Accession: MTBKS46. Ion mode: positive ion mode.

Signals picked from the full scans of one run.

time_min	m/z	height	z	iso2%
10.72	177.034	1.1e6	-	-
10.83	145.537	1.3e6	-	-
10.83	184.986	1.3e6	-	-
10.88	145.537	1.1e6	-	-
10.93	145.537	1.5e6	-	-
11.09	419.315	1.5e6	1	-
11.14	218.024	5.3e6	-	-
11.14	202.078	1.1e6	-	-
11.19	220.039	1.1e7	-	-
11.19	447.347	1.2e6	-	-
11.24	419.316	1.4e6	-	-
11.24	145.536	1.3e6	-	-
11.30	238.050	1.0e6	-	-
11.35	145.536	1.2e6	-	-
11.51	255.970	9.0e5	-	-
11.51	187.082	8.4e5	-	-
11.56	220.039	1.1e7	-	-
11.66	273.167	9.8e5	-	-
11.71	145.535	1.2e6	-	-
11.71	202.078	1.0e6	-	-
11.71	184.985	8.3e5	-	-
11.77	218.024	5.0e6	-	-
11.77	145.535	1.5e6	-	-
11.82	202.078	8.8e5	-	-
11.87	177.034	1.3e6	-	-
11.92	201.008	2.2e6	-	-
11.92	145.534	1.4e6	-	-
11.98	141.959	1.2e6	-	-
12.03	220.039	1.0e7	1	-
12.13	202.078	1.0e6	-	-
12.29	220.039	9.4e6	1	-
12.29	497.679	3.4e6	2	-
12.29	471.725	1.7e6	-	-
12.29	755.339	1.2e6	-	-
12.34	201.008	2.3e6	1	-
12.34	177.034	1.0e6	-	-
12.39	218.024	4.6e6	-	-
12.45	145.534	1.4e6	-	-
12.45	447.347	1.2e6	-	-
12.50	201.008	2.2e6	-	-
12.55	202.078	1.1e6	-	-
12.55	141.959	1.0e6	-	-
12.55	414.762	8.9e5	-	-
12.60	220.039	1.1e7	-	-
12.60	238.050	8.6e5	-	-
12.60	177.034	8.4e5	-	-
12.60	255.970	8.3e5	-	-
12.66	145.533	1.4e6	-	-
12.81	463.195	2.6e6	-	-
12.81	472.203	1.0e6	-	-
12.97	201.008	1.9e6	-	-
12.97	419.316	1.6e6	-	-
12.97	145.533	1.4e6	-	-
13.02	220.039	1.0e7	1	-
13.02	207.159	4.6e6	1	-
13.02	229.141	2.9e6	1	-
13.02	238.050	8.2e5	-	-
13.07	145.533	1.3e6	-	-
13.07	207.159	1.0e6	-	-
13.07	202.078	9.6e5	-	-
13.13	218.024	4.5e6	-	-
13.13	201.008	2.4e6	-	-
13.13	419.315	1.5e6	-	-
13.13	177.034	9.1e5	-	-
13.18	296.070	8.9e5	-	-
13.28	145.533	1.5e6	-	-
13.39	220.039	1.0e7	-	-
13.39	145.533	1.5e6	-	-
13.39	296.071	1.2e6	-	-
13.44	184.986	1.2e6	-	-
13.49	218.023	3.5e6	-	-
13.54	201.008	2.1e6	1	-
13.54	145.533	1.3e6	-	-
13.54	202.078	8.7e5	-	-
13.54	221.043	8.7e5	-	-
13.70	201.008	2.7e6	1	-
13.70	145.532	1.2e6	-	-
13.70	177.034	8.4e5	-	-
13.75	145.532	1.4e6	-	-
13.75	447.347	1.2e6	-	-
13.75	141.959	8.2e5	-	-
13.91	218.024	4.0e6	-	-
13.91	145.532	1.2e6	-	-
14.01	218.023	1.3e6	-	-
14.01	141.959	1.1e6	-	-
14.17	202.078	1.5e6	-	-
14.22	184.985	8.5e5	-	-
14.28	218.024	4.3e6	-	-
14.28	145.531	1.5e6	-	-
14.28	202.077	8.5e5	-	-
14.33	220.039	9.2e6	-	-
14.33	177.034	1.0e6	-	-
14.43	447.347	1.2e6	-	-
14.49	220.039	9.8e6	-	-
14.54	201.008	2.0e6	1	-
14.59	220.039	9.4e6	-	-
14.59	218.024	4.3e6	1	-
14.59	419.316	1.4e6	-	-
14.59	238.050	9.8e5	-	-
14.64	141.959	1.0e6	-	-
14.75	202.078	1.1e6	-	-
14.75	184.986	9.5e5	-	-
14.85	145.531	1.3e6	-	-
14.85	141.959	8.7e5	-	-
14.90	202.078	1.1e6	-	-
14.96	145.531	1.5e6	-	-
14.96	238.049	9.1e5	-	-
15.06	419.315	1.4e6	1	-
15.11	447.347	1.4e6	-	-
15.17	145.530	1.4e6	-	-
15.22	145.530	9.3e5	-	-
15.27	201.008	2.8e6	-	-
15.27	202.077	1.1e6	-	-
15.27	182.985	8.8e5	-	-
15.32	419.316	1.6e6	-	-
15.32	236.034	8.3e5	-	-
15.37	145.530	1.4e6	-	-
15.48	220.039	9.4e6	1	-
15.48	184.986	1.0e6	-	-
15.48	141.959	8.2e5	-	-
15.53	177.034	9.6e5	-	-
15.69	218.024	4.3e6	1	-
15.69	202.078	1.5e6	1	-
15.74	220.039	9.2e6	-	-
15.74	419.316	1.5e6	-	-
15.79	167.056	9.0e6	-	-
15.79	219.955	4.0e6	-	-
15.79	167.054	1.2e6	-	-
15.79	219.954	9.0e5	-	-
15.90	220.039	9.2e6	-	-
15.90	201.008	2.8e6	-	-
15.90	447.347	1.1e6	-	-
15.95	167.056	1.5e6	-	-
15.95	145.530	1.4e6	-	-
16.00	201.008	2.6e6	-	-
16.05	327.058	9.3e5	-	-
16.11	145.530	1.4e6	-	-
16.21	145.530	1.3e6	-	-
16.32	145.530	1.3e6	-	-
16.37	201.008	3.3e6	-	-
16.37	419.316	1.4e6	-	-
16.37	447.347	1.2e6	-	-
16.37	141.959	9.1e5	-	-
16.37	236.034	8.2e5	-	-
16.42	220.039	8.5e6	-	-
16.47	145.531	1.1e6	-	-
16.52	218.024	3.6e6	-	-
16.52	145.531	1.2e6	-	-
16.52	202.078	1.1e6	-	-
16.63	220.039	9.6e6	1	-
16.63	145.530	9.8e5	-	-
16.68	218.024	3.5e6	-	-
16.68	202.077	9.2e5	1	-
16.79	220.039	8.7e6	1	-
16.79	218.024	4.0e6	-	-
16.79	201.008	3.1e6	-	-
16.84	447.347	1.1e6	-	-
16.84	219.019	9.6e5	-	-
16.89	327.058	8.6e5	-	-
17.00	145.531	1.2e6	-	-
17.05	385.167	1.9e6	1	57
17.05	277.216	1.4e6	-	-
17.05	366.149	1.2e6	-	-
17.10	201.008	1.0e6	-	-
17.20	145.530	9.0e5	-	-
17.26	141.959	1.1e6	-	-
17.36	447.347	1.3e6	-	-
17.41	218.024	3.5e6	1	-
17.41	145.531	1.4e6	-	-
17.41	202.078	1.1e6	-	-
17.47	182.985	8.8e5	-	-
17.52	219.019	8.9e5	-	-
17.57	218.024	3.8e6	-	-
17.73	447.347	1.0e6	-	-
17.83	220.039	1.2e7	1	-
17.83	218.024	5.0e6	1	-
17.83	201.008	4.1e6	-	-
17.83	314.269	2.0e6	-	-
17.83	145.532	1.5e6	-	-
17.83	184.986	1.3e6	-	-
17.83	219.019	1.2e6	-	-
17.83	177.034	8.3e5	-	-
17.88	145.532	1.3e6	-	-
17.88	141.959	8.2e5	-	-
17.94	419.316	1.5e6	-	-
17.94	202.077	1.1e6	1	-
17.99	220.039	2.2e6	1	-
18.09	202.078	9.8e5	-	-
18.15	201.008	2.9e6	-	-
18.15	145.533	1.3e6	-	-
18.15	228.196	1.1e6	1	-
18.20	220.039	9.0e6	-	-
18.25	419.316	1.7e6	-	-
18.35	220.039	6.6e6	-	-
18.35	145.532	1.2e6	-	-
18.46	223.064	1.9e6	-	-
18.46	419.315	1.5e6	1	-
18.46	145.533	1.4e6	-	-
18.46	214.088	1.1e6	-	-
18.51	214.090	1.4e7	-	-
18.51	220.039	8.3e6	-	-
18.51	252.973	1.4e6	-	-
18.51	184.540	1.2e6	-	-
18.51	373.064	1.1e6	-	-
18.56	145.533	1.3e6	-	-
18.56	202.078	1.1e6	-	-
18.62	220.039	7.0e6	-	-
18.62	218.024	3.5e6	1	-
18.62	318.300	3.4e6	-	-
18.62	214.090	3.4e6	-	-
18.62	219.019	9.3e5	-	-
18.72	201.008	3.2e6	1	-
18.72	145.533	9.8e5	-	-
18.77	447.347	1.2e6	-	-
18.88	145.533	1.5e6	-	-
19.03	201.008	3.5e6	1	-
19.03	145.533	1.3e6	-	-
19.09	419.316	1.6e6	-	-
19.19	145.533	1.0e6	-	-
19.19	141.959	9.6e5	-	-
19.35	219.019	8.4e5	-	-
19.40	218.024	3.4e6	-	-
19.40	145.533	1.1e6	-	-
19.51	145.534	1.2e6	-	-
19.61	448.694	1.4e6	-	-
19.61	145.534	1.4e6	-	-
19.61	141.959	9.4e5	-	-
19.66	342.300	9.4e5	-	-
19.66	170.033	8.5e5	2	-
19.82	220.039	7.0e6	1	-
19.82	202.078	1.1e6	1	-
19.87	145.534	9.3e5	-	-
19.92	220.039	7.6e6	1	-
19.92	201.008	3.3e6	1	-
19.92	184.986	9.9e5	-	-
20.03	220.039	7.1e6	-	-
20.03	419.316	1.8e6	-	-
20.08	145.534	1.3e6	-	-
20.18	202.078	1.0e6	-	-
20.24	145.534	1.3e6	-	-
20.29	220.039	6.6e6	1	-
20.34	145.535	1.2e6	-	-
20.34	184.986	9.3e5	-	-
20.39	145.535	1.4e6	-	-
20.39	219.019	1.0e6	-	-
20.45	419.316	1.7e6	-	-
20.45	145.535	1.5e6	-	-
20.50	447.347	1.1e6	-	-
20.50	141.959	8.8e5	-	-
20.60	145.535	1.5e6	-	-
20.60	219.019	1.0e6	-	-
20.66	184.986	1.0e6	-	-
20.71	220.039	7.1e6	-	-
20.76	201.008	3.4e6	1	-
20.76	145.536	1.3e6	-	-
20.86	201.008	3.4e6	1	-
20.86	145.537	1.5e6	-	-
20.97	447.347	1.1e6	-	-
21.02	201.008	3.1e6	-	-
21.02	145.537	1.5e6	-	-
21.07	182.985	8.9e5	-	-
21.07	141.959	8.9e5	-	-
21.13	202.078	1.0e6	-	-
21.18	220.039	6.8e6	-	-
21.18	447.347	1.1e6	1	-
21.18	219.019	9.1e5	-	-
21.28	413.305	1.4e6	-	-
21.34	431.316	2.7e6	-	-
21.34	619.278	1.9e6	-	-
21.34	145.538	1.2e6	-	-
21.34	202.077	9.2e5	-	-
21.39	199.169	1.6e6	-	-
21.44	145.538	1.3e6	-	-
21.49	201.008	3.4e6	1	-
21.54	202.078	1.4e6	1	-
21.60	145.537	1.5e6	-	-
21.60	184.986	9.0e5	-	-
21.70	201.008	2.8e6	-	-
21.70	218.024	2.6e6	-	-
21.70	231.159	1.3e6	-	-
21.81	220.040	6.3e6	-	-
21.86	202.078	1.4e6	-	-
21.91	145.538	1.3e6	-	-
21.91	145.538	1.3e6	-	-
22.07	419.316	1.8e6	-	-
22.07	145.538	1.4e6	-	-
22.12	220.039	6.9e6	-	-
22.12	170.096	2.3e6	1	-
22.12	184.076	1.6e6	-	-
22.17	201.008	3.6e6	-	-
22.17	145.539	1.0e6	-	-
22.17	184.986	9.9e5	-	-
22.33	202.078	1.2e6	-	-
22.38	184.986	8.8e5	-	-
22.49	447.347	1.1e6	-	-
22.54	218.024	2.7e6	1	-
22.54	145.538	1.4e6	-	-
22.64	219.019	9.3e5	-	-
22.64	141.959	8.8e5	-	-
22.69	220.039	5.8e6	1	-
22.80	220.039	5.5e6	-	-
22.90	201.008	3.3e6	-	-
22.96	419.316	1.6e6	-	-
22.96	145.538	1.4e6	-	-
23.01	145.538	1.4e6	-	-
23.01	202.077	9.8e5	-	-
23.01	219.019	9.5e5	-	-
23.11	200.201	1.3e6	-	-
23.27	201.008	2.7e6	-	-
23.27	419.316	1.8e6	-	-
23.27	447.347	1.2e6	-	-
23.37	218.024	2.3e6	1	-
23.53	220.039	6.0e6	1	-
23.53	218.024	2.1e6	1	-
23.53	145.539	1.2e6	-	-
23.64	201.008	3.1e6	1	-
23.69	145.539	1.4e6	-	-
23.74	219.019	9.8e5	-	-
23.79	220.039	5.2e6	-	-
23.79	419.316	1.9e6	-	-
23.85	218.024	2.3e6	-	-
23.85	145.539	1.4e6	-	-
23.90	145.538	1.4e6	-	-
24.00	220.039	5.2e6	-	-
24.00	145.539	9.9e5	-	-
24.05	202.078	1.2e6	-	-
24.11	145.540	1.3e6	-	-
24.16	419.316	2.3e6	-	-
24.16	182.985	8.2e5	-	-
24.21	220.039	7.9e6	1	-
24.21	201.008	4.7e6	-	-
24.21	218.024	3.6e6	-	-
24.21	204.138	1.6e6	-	-
24.21	184.986	1.5e6	-	-
24.21	145.540	1.4e6	-	-
24.21	219.019	1.4e6	-	-
24.21	447.347	1.2e6	-	-
24.21	145.540	1.2e6	-	-
24.37	379.305	8.7e5	-	-
24.47	202.078	1.2e6	-	-
24.63	145.540	1.3e6	-	-
24.63	141.959	8.9e5	-	-
24.68	218.024	2.0e6	-	-
24.79	279.232	2.1e6	-	-
24.79	447.347	1.3e6	-	-
24.89	220.039	4.4e6	-	-
24.94	145.540	1.0e6	-	-
25.05	201.008	2.5e6	-	-
25.05	419.316	1.8e6	-	-
25.15	145.541	1.3e6	-	-
25.20	259.190	8.5e5	-	-
25.41	202.078	1.6e6	1	-
25.52	202.077	1.1e6	-	-
25.57	218.024	2.0e6	1	-
25.57	145.541	1.2e6	-	-
25.68	301.141	1.4e6	-	-
25.68	145.541	1.2e6	-	-
25.73	145.541	9.3e5	-	-
25.78	205.086	6.5e6	-	-
25.78	279.159	5.6e6	1	-
25.78	205.085	2.0e6	-	-
25.78	438.133	1.5e6	-	-
25.78	276.053	1.0e6	-	-
25.78	205.084	8.9e5	-	-
25.83	318.042	1.1e6	-	-
25.83	261.980	9.0e5	-	-
25.88	201.008	2.4e6	-	-
25.88	419.316	1.9e6	-	-
25.94	220.039	4.5e6	1	-
25.94	447.347	1.5e6	-	-
26.20	201.008	8.7e5	-	-
26.25	184.986	1.4e6	-	-
26.25	145.541	1.2e6	-	-
26.30	237.185	1.2e6	-	-
26.36	228.232	2.1e6	-	-
26.41	145.541	1.4e6	-	-
26.56	201.008	2.2e6	-	-
26.56	218.024	1.4e6	-	-
26.56	202.078	1.1e6	1	-
26.62	220.039	3.8e6	-	-
26.62	419.316	2.1e6	-	-
26.88	145.541	1.4e6	-	-
26.93	101.149	1.1e6	-	-
26.98	201.008	1.8e6	1	-
26.98	145.542	1.3e6	-	-
26.98	447.347	1.3e6	-	-
27.04	184.986	1.4e6	-	-
27.30	220.039	2.7e6	1	-
27.35	381.755	9.7e5	2	-
27.40	287.222	1.4e6	-	-
27.45	145.541	1.4e6	-	-
27.61	202.077	9.5e5	-	-
27.71	377.326	8.9e5	-	-
27.77	145.541	1.4e6	-	-
27.82	201.976	8.7e5	-	-
27.87	381.755	1.6e6	-	-
27.92	419.316	2.4e6	-	-
27.92	184.986	1.8e6	-	-
27.98	145.541	1.1e6	-	-
28.03	202.078	1.0e6	1	-
